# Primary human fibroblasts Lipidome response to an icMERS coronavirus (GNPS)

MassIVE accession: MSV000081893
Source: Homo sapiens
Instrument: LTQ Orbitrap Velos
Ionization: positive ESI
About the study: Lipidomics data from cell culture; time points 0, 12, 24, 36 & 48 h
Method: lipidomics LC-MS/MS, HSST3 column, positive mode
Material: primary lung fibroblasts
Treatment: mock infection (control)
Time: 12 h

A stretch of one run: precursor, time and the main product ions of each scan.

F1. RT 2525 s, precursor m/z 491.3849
109.0717 3
111.1256 3
207.2076 3
329.3762 4
341.1292 5
361.4329 3
371.2679 3
391.3583 4
403.1870 8
406.1557 9
431.4130 24
433.4738 19
435.4348 5
449.4676 4
455.4125 8
473.5069 100
474.3163 18
483.0563 7

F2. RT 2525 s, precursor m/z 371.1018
95.0853 2
149.0439 3
203.1425 5
266.9987 13
268.9781 3
281.0504 2
282.3154 20
283.1133 2
283.3195 4
285.0094 100
299.0617 7
300.3257 55
301.3286 12
310.3446 4
314.3048 2
339.0375 3
352.3902 4
355.0697 62

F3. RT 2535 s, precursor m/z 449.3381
123.0348 9
150.9884 5
179.1572 4
281.3174 4
309.2516 3
329.1928 3
361.3394 3
365.1970 4
389.3062 6
391.3935 11
392.3550 3
393.3371 11
403.3196 5
407.4766 5
417.2906 3
431.3727 100
432.2150 4
433.1746 15

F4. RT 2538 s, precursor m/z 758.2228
149.0449 28
167.0555 8
184.0733 100
221.0841 22
225.0430 15
239.0948 14
281.0513 38
285.0103 5
295.1027 6
299.0618 67
341.0176 18
344.9756 6
355.0699 34
359.0286 42
415.0365 37
429.0888 24
475.0028 5
503.1071 10

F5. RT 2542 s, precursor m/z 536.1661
104.1071 2
147.0657 2
149.0449 50
167.0554 16
221.0842 10
223.0635 10
225.0427 3
239.0947 7
281.0512 57
299.0618 100
326.9651 4
341.0178 8
344.9762 22
355.0703 2
359.0286 16
415.0365 44
503.1064 3

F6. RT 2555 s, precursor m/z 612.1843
149.0448 16
221.0841 23
223.0804 10
239.0947 16
241.0911 7
255.2314 6
281.0512 9
283.0482 8
285.0094 11
287.0066 11
299.0614 14
301.0590 11
355.0699 60
356.0703 38
357.0675 100
402.9825 9
417.0348 12
420.9919 6

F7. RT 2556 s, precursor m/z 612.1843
221.1852 6
223.1536 3
269.1865 3
281.0583 4
283.2115 6
325.3414 36
326.3106 8
355.1311 54
356.1384 48
357.1242 100
358.0154 2
371.1263 4
372.1694 3
373.1249 6
579.3130 8
593.5628 4
594.6592 11
595.4449 12

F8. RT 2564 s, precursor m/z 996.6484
255.3046 19
492.6908 37
510.6118 29
557.3108 25
600.6482 19
668.7083 23
673.2555 22
788.0122 22
830.7507 45
893.6487 20
911.6012 36
920.7136 27
943.9924 25
952.4130 21
968.6937 30
978.8558 100
979.7830 30
988.2032 37

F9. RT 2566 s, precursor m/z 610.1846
149.0450 16
167.0555 5
221.0843 24
225.0430 3
227.2005 9
239.0949 15
255.2319 7
266.9991 3
281.0512 11
283.2633 8
285.0098 28
299.0619 21
344.9767 5
355.0701 100
400.9850 10
415.0366 9
418.9956 8
489.0557 2

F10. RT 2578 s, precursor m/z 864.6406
227.1743 61
255.2343 100
463.2675 18
487.3808 3
509.2882 40
515.4861 4
531.4399 2
679.7484 4
805.5934 2
846.6233 6
847.6871 37

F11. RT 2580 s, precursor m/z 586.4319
295.2176 6
414.4283 6
471.0734 7
491.2006 7
501.4062 17
505.4061 8
510.3835 9
525.2676 9
526.4131 19
527.3947 9
528.4815 21
530.4515 12
542.8503 10
550.4362 9
551.4949 11
557.5862 7
568.4352 100
569.4366 77

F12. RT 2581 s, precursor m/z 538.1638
149.0449 78
150.0438 10
151.0416 20
167.0555 24
223.0645 11
281.0513 47
282.0513 19
283.0486 49
299.0618 77
300.0623 37
301.0590 100
343.0158 10
344.9755 10
346.9742 27
361.0259 21
415.0365 11
416.0369 13
417.0348 74

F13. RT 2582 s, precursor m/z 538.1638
281.1052 6
282.1147 4
283.0607 12
505.0986 35
519.7253 4
521.1415 100

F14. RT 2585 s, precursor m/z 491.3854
193.1080 3
233.2181 3
351.3347 3
359.3871 3
403.2472 9
407.3668 5
430.7386 3
431.4778 27
433.4227 17
434.4529 13
435.5024 4
445.4558 7
447.3635 4
455.4759 11
459.4135 5
463.4616 7
473.4508 100
474.4475 14

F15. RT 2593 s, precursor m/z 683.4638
341.0713 18
355.0999 20
370.4535 12
387.3962 4
429.1578 100
445.2044 6
535.6522 4
552.7476 32
571.5137 4
589.4933 5
593.5413 4
623.4426 16
625.5128 8
647.5384 4
648.4683 4
651.7046 5
665.6975 27
666.5983 13

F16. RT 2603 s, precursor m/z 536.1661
147.0657 2
149.0448 50
167.0554 16
221.0842 9
223.0635 9
225.0427 3
239.0947 7
281.0511 56
299.0617 100
326.9660 4
341.0176 8
344.9763 20
355.0699 3
359.0286 15
415.0364 43
503.1068 3

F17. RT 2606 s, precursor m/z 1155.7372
311.7485 40
390.8236 40
443.3039 39
460.3706 55
547.6074 66
641.3892 47
698.7306 37
699.6141 58
798.4969 38
870.1041 87
875.3993 50
889.6494 46
916.7997 41
1022.0676 100
1068.8964 68
1098.9380 50
1103.4171 48
1137.7806 64

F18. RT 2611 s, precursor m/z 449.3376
109.1362 4
123.1242 4
151.1081 4
165.1744 5
290.2276 4
291.2400 4
309.3493 10
335.4131 4
347.4059 5
361.4081 4
389.1685 8
391.4026 16
393.3221 11
403.3348 4
407.3843 4
413.4391 16
431.4123 100
432.9199 25

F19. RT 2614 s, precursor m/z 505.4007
149.1126 3
281.1663 3
283.1729 4
407.3745 8
417.3537 8
431.4792 5
443.4447 3
445.4039 14
446.3979 6
447.4503 10
459.5509 8
469.6554 11
471.0300 3
473.5192 4
475.4361 4
487.4763 100
488.4757 22
497.0131 17

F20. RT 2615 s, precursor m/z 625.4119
201.0436 3
231.1277 2
233.1051 2
249.0728 2
251.0419 10
341.1167 7
387.2609 2
411.3478 9
503.4445 7
515.3915 29
517.4390 40
533.4101 45
565.3676 3
568.5724 6
569.4205 26
607.4530 100
608.3182 5

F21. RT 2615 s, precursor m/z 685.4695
149.0449 32
221.0841 39
222.0844 16
225.0424 33
226.0426 14
239.0948 26
240.0947 12
285.0098 18
299.0611 21
300.0620 14
341.0174 46
342.0179 44
355.0696 70
356.0703 68
359.0284 100
360.0290 88
429.0888 47
430.0886 85

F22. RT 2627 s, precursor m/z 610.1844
149.0449 16
167.0555 5
221.0842 24
225.0426 2
239.0947 16
266.9988 3
281.0512 12
285.0096 29
299.0618 22
344.9763 5
355.0699 100
373.0801 2
400.9846 11
415.0365 10
418.9953 7
489.0545 2

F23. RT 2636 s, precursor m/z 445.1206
132.0981 30
139.0924 3
189.1122 3
289.1015 4
307.2658 4
314.3511 43
341.0321 5
389.2856 7
427.4180 9
429.1096 100
429.7828 4

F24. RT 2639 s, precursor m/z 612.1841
149.0448 63
167.0551 19
221.0840 53
223.0802 24
239.0946 36
241.0914 18
281.0511 25
283.0485 18
285.0095 100
286.0096 42
287.0063 78
299.0615 49
301.0591 34
355.0697 44
356.0706 28
357.0672 78
402.9826 30
420.9937 22

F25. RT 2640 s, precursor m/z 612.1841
221.0995 3
222.0983 2
223.1300 2
267.1285 3
281.0684 8
282.1266 3
283.1534 4
325.3732 3
355.1235 58
356.1221 41
357.0987 100
357.9555 4
371.1379 4
373.2090 8
579.2237 10
593.6609 3
594.6486 8
595.4343 11

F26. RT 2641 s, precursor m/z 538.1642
149.0448 74
150.0435 9
151.0416 21
167.0554 26
221.0839 10
223.0647 11
281.0511 47
282.0517 18
283.0482 54
299.0616 89
300.0620 37
301.0588 100
343.0151 10
344.9757 10
346.9739 27
361.0259 20
416.0374 11
417.0347 75

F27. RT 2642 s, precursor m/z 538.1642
281.0220 6
282.0670 4
283.0193 9
504.5370 3
505.1645 33
519.5845 3
521.0883 100
521.7377 4

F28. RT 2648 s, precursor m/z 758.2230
125.0000 2
149.0449 41
167.0555 13
184.0733 100
207.9975 5
221.0843 21
225.0427 21
239.0947 16
281.0511 33
285.0093 11
299.0618 60
341.0176 21
344.9764 16
355.0697 23
359.0286 44
415.0366 26
429.0883 6
475.0035 3

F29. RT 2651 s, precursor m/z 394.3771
95.0968 4
97.0874 6
123.1395 8
125.1506 6
137.1176 6
149.0438 11
151.1308 7
167.0999 5
177.0649 4
191.1267 20
233.2625 8
297.2728 4
319.3672 5
335.1497 6
337.3503 4
359.4369 39
377.3526 100
378.3084 7

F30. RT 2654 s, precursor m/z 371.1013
106.9254 3
114.1279 7
149.0446 4
171.1121 13
184.0738 3
266.9980 11
282.3148 25
283.3190 7
285.0095 100
296.3312 11
298.3440 2
299.0616 7
300.3257 62
301.3282 15
310.3438 2
314.3071 4
352.3922 9
355.0695 60

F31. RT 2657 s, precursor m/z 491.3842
123.0741 4
271.2303 4
371.4191 3
389.4609 3
391.4297 5
403.2309 6
417.3988 7
429.4773 3
431.4136 24
433.4261 12
434.4690 10
445.4845 9
446.4435 5
459.4955 3
463.5503 7
473.4583 100
474.4327 16
482.9725 7

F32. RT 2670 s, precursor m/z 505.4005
223.1180 5
281.1358 7
283.1198 12
299.2843 5
321.2452 5
349.4196 8
391.3993 5
417.2727 18
420.2921 5
443.4443 5
445.6764 5
447.5305 9
449.3633 23
459.3653 6
461.3552 6
487.5557 100
488.3470 10
497.0790 8

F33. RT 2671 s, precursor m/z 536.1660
147.0657 2
149.0449 49
167.0555 16
221.0843 10
223.0635 10
225.0428 3
239.0948 7
281.0512 58
299.0618 100
326.9654 4
341.0179 8
344.9763 22
355.0701 3
359.0287 16
415.0366 45
503.1074 3

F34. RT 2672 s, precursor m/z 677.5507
124.9999 6
184.0733 100
185.0770 28
186.0777 13

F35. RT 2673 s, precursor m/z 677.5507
184.0805 100
185.0523 32
186.0365 15
555.4192 5
621.5013 6
659.5745 24

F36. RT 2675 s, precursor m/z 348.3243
197.0701 7
210.2556 8
221.2615 9
249.0348 11
250.0594 9
255.1171 8
261.2511 10
272.9297 7
276.2748 7
288.2934 19
290.1162 9
292.0440 12
302.2774 7
312.2757 9
313.2799 31
316.3647 16
330.3030 100
331.2766 85

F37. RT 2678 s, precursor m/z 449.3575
85.0451 15
99.0453 8
123.0369 8
141.0391 36
142.0978 27
143.0505 12
289.0647 20
290.0988 31
291.1304 33
307.1859 11
308.1533 39
309.1580 47
389.3744 9
391.4098 16
413.3664 11
431.4192 100
432.3179 7
433.1946 15

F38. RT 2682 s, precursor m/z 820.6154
227.2083 73
255.2072 100
459.4122 2
481.3255 3
482.4021 4
635.6229 4
733.6289 3
761.6360 4
803.0339 12
803.7139 43

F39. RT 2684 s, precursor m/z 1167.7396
359.4221 30
499.3761 30
638.8666 42
698.0087 36
729.5455 41
782.6678 35
801.6890 43
834.3976 68
860.7950 29
923.6915 29
993.7111 39
1038.6434 46
1047.9724 48
1061.5392 47
1076.8478 29
1082.6737 75
1122.4918 41
1149.9022 100

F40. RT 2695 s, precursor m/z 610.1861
149.0448 16
167.0554 5
221.0841 26
225.0427 3
239.0947 16
266.9988 4
281.0511 13
285.0096 29
299.0617 22
344.9764 5
355.0698 100
400.9846 11
415.0361 11
418.9952 8
489.0552 2

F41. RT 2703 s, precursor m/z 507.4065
225.1425 3
253.1434 6
329.3946 6
375.3702 3
377.2964 2
391.2043 4
407.4633 3
409.4322 5
419.4839 6
447.4510 12
448.4629 8
449.4799 3
461.5328 6
471.4669 10
475.6930 2
489.4894 100
490.4629 7
499.0415 3

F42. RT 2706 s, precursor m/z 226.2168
139.0340 3
141.1413 12
150.1011 24
155.1987 3
156.0127 2
164.1079 3
166.1681 36
167.1043 100
168.1301 6
180.2207 7
184.1816 9
190.1575 3
208.2415 39
209.2222 18

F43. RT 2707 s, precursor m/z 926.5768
287.0635 51
613.3622 25
649.5963 17
666.7002 35
670.4529 36
698.8174 24
750.5471 19
752.8785 17
776.6719 100
777.7692 22
783.6533 23
813.6287 24
841.5858 65
842.7103 19
890.7822 26
894.5966 23
908.8065 75
909.7803 42

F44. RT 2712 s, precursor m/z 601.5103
203.1980 3
269.1597 4
270.2707 6
271.3379 2
309.3137 3
310.2892 4
313.2849 57
314.3107 100
315.3119 59
415.3138 3
469.2688 3
470.5010 5
525.4659 4
541.6106 3
543.4235 5
583.5784 20
584.5247 11
593.1468 3

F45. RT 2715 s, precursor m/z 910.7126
311.3132 9
431.2480 8
575.6517 11
600.4587 9
626.3047 12
649.6511 16
650.6384 100
651.7389 16
725.7798 7
757.3167 9
820.6744 8
825.4906 11
847.1963 7
850.7528 9
875.6366 12
892.6152 18
893.6833 23
895.1499 6

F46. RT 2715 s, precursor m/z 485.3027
109.1017 53
149.0596 100
160.8496 24
171.1076 25
183.0410 25
204.2550 27
239.1183 24
267.1175 24
365.2795 37
436.3247 24
443.1947 23
466.5009 45

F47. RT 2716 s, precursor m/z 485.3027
253.1436 10
265.1465 9
325.2833 10
352.2042 7
354.8554 9
411.4071 7
425.3529 42
427.4099 16
429.3860 15
439.4359 7
441.4937 8
443.3712 10
449.4904 9
450.5010 19
466.4689 39
467.4413 100
468.3659 50
476.9968 12

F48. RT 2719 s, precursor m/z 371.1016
106.9280 2
114.1276 4
133.0865 2
149.0447 4
171.1177 3
266.9991 9
268.9783 4
281.0506 4
282.3146 12
285.0095 100
296.3335 3
299.0610 6
300.3260 35
301.3293 8
329.0891 3
339.0375 3
352.3926 6
355.0699 58

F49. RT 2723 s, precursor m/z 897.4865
280.9716 7
283.0187 5
298.9930 100
302.9644 5
304.9642 5
313.2735 61
343.1941 78
361.2742 5
399.2209 12
449.1989 10
479.1887 9
567.2059 5
593.2407 5
599.5012 24
611.2487 6
659.2516 6
753.4379 10
897.4791 54

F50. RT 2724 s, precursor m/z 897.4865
298.9700 46
313.3229 7
343.1954 22
399.2971 5
431.3282 3
479.2665 9
567.3504 8
585.3202 12
593.2520 9
599.5771 4
611.4039 3
637.5594 100
641.3849 4
655.5912 10
735.6038 3
753.3918 4
865.6631 2
879.6611 9

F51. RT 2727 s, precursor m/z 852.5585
184.0130 56
510.5161 3
568.2418 3
575.6434 2
598.0858 3
624.8888 3
667.7875 4
698.6459 2
736.5109 3
764.0330 3
765.5101 100
766.4312 8
793.5530 7
794.5729 2
807.7003 2
834.8071 16

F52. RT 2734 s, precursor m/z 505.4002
189.2389 4
221.1795 4
223.2350 5
247.8696 4
281.1558 3
283.0771 4
351.4005 4
389.4366 3
401.3162 6
407.4644 4
419.1984 4
429.4960 4
449.3141 4
461.7617 7
470.0880 6
487.5431 100
488.5959 13
489.7064 4

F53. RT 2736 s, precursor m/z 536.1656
147.0656 3
149.0449 53
167.0554 17
221.0842 11
223.0634 10
225.0426 4
239.0947 7
281.0512 57
299.0618 100
326.9658 4
341.0180 7
344.9763 26
355.0704 3
359.0285 16
415.0366 38

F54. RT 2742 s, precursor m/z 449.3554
85.0648 19
86.0866 9
99.1315 19
100.0851 12
141.0791 75
142.1123 57
143.0912 16
149.0266 6
289.0736 40
290.1516 93
291.1395 100
307.1695 11
308.1759 29
309.1985 40
391.3491 15
430.4466 7
431.4388 55
432.3008 7

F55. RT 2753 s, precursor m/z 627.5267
203.2495 4
204.2001 2
269.2089 4
270.2412 8
271.1864 4
314.3485 82
315.3037 2
339.2982 48
340.3042 100
341.2872 67
344.2957 3
394.3968 2
567.4939 4
569.4937 3
571.5024 4
609.5318 9
610.3591 3

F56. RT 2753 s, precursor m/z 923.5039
95.0857 7
227.2004 11
280.9731 11
298.9934 100
321.2099 10
339.2896 48
343.1947 70
361.2745 7
369.2102 11
399.2207 9
457.2030 11
475.2141 12
479.1873 9
625.5198 22
637.2648 5
659.2487 4
779.4525 7
923.4961 33

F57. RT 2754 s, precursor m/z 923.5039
299.0289 42
339.3731 5
343.2625 15
399.3420 3
457.2691 5
479.3450 6
545.3843 4
565.3829 3
567.3495 7
585.4176 7
619.3880 10
625.6426 6
641.3928 5
663.6078 100
664.5037 3
681.5830 12
779.7015 4
905.6566 8

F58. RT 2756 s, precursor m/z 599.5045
269.2892 9
313.2837 100
314.2421 3
367.3091 3
543.5150 8
581.5995 14
582.6228 5

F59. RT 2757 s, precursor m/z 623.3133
267.2763 40
322.0536 25
339.3476 2
511.4399 3
563.5726 3
565.5154 2
567.4456 34
604.8243 9
606.2137 100

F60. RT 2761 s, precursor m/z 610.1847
104.1072 2
149.0450 20
167.0555 6
184.0734 7
221.0844 28
225.0430 3
239.0949 18
266.9992 4
281.0515 14
285.0099 37
299.0620 25
344.9765 6
355.0703 100
373.0795 2
400.9852 13
415.0368 9
418.9958 10

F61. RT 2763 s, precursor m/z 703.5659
184.0207 100
185.0155 33
186.0199 12
643.6789 2
684.7541 3
685.6083 20
686.5767 3

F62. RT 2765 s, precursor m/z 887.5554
283.2955 3
469.4756 2
606.0205 2
625.6755 18
626.7044 34
627.6287 100
628.6567 3
630.2849 2
631.3113 3
759.9030 3
786.5372 3
802.6890 10
803.6703 3
829.6780 3
851.8724 5
855.6654 14
869.6514 20

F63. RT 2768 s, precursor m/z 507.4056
123.1603 3
225.0253 3
321.3654 5
393.3250 2
395.4186 2
419.3879 2
433.5008 4
447.4130 8
448.4849 15
449.4061 5
451.4108 3
461.4887 6
471.5086 11
472.4050 2
477.5434 2
489.4842 100
490.4265 8
498.7891 4

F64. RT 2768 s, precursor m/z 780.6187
184.0734 33
185.0771 6
186.0777 3
227.2005 95
255.2318 100

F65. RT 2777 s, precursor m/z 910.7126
283.0626 6
369.3149 9
587.2570 3
602.1115 5
629.5779 4
648.7031 5
649.6194 28
650.6831 12
651.6052 100
652.6816 8
697.5884 4
726.6635 5
781.3185 4
826.6384 5
851.7244 3
879.7979 6
893.8711 14
894.6766 11

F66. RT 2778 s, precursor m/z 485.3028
243.1894 5
311.3206 6
352.2588 8
355.2356 9
359.3853 8
425.3611 15
426.3805 6
427.3395 11
429.3790 7
439.4327 7
440.4807 7
441.4289 8
443.3880 6
449.5109 9
450.5425 6
466.5029 28
467.5350 100
468.3990 31

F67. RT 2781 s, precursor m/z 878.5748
287.0865 14
317.7559 10
463.4138 12
601.7971 9
623.4858 10
625.4385 14
636.4861 12
655.0151 10
723.9490 14
791.6362 100
792.7712 10
793.5496 10
801.7521 10
802.7422 12
818.9326 10
846.9329 18
860.7449 66
861.9401 33

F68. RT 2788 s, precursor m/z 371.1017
149.0447 6
184.0745 3
203.1448 3
240.0296 2
262.2532 4
266.9984 10
268.9788 4
281.0508 4
282.3153 4
285.0095 100
299.0617 5
300.3254 17
301.3297 3
340.3569 4
352.3929 4
355.0697 56
361.2512 13
361.7519 5

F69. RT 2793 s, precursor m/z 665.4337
146.9817 23
149.0598 5
184.0733 4
207.1385 2
419.3969 3
479.2327 3
495.2692 3
497.2433 9
501.4887 4
519.4985 3
535.2960 11
540.4734 15
541.4777 100
553.3032 5
591.3596 18
647.4216 21

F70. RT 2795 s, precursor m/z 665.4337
540.5819 5
541.5846 13
553.4165 3
591.4569 10
609.4692 38
647.5405 100
648.1658 4

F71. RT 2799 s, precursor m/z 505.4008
182.1751 18
198.9580 17
253.2511 18
269.2850 25
281.1816 40
283.3122 22
289.3482 17
328.3987 19
359.2720 27
365.2792 22
415.5103 33
416.2379 26
417.1258 30
445.5432 100
449.5157 18
459.7478 47
469.6626 35
497.0170 20

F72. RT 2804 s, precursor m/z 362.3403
109.0935 13
169.1327 9
178.1542 7
211.0941 8
220.1178 8
222.1054 10
236.1504 8
288.1860 9
302.2759 15
303.1811 9
306.2975 8
316.7835 10
327.1353 29
334.1934 8
339.2688 8
344.3364 78
345.2514 100
353.8735 7

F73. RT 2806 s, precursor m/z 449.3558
85.0875 14
99.0792 15
100.1219 7
141.1259 67
142.1499 54
143.1280 14
148.9867 4
151.1339 4
289.2003 44
290.2278 90
291.1865 100
307.2705 8
308.2849 17
309.2342 21
391.4229 14
430.4718 8
431.4731 49
433.3196 8

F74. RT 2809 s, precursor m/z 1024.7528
99.0440 2
111.0441 3
155.0703 2
227.2005 96
255.2317 52
283.2633 100
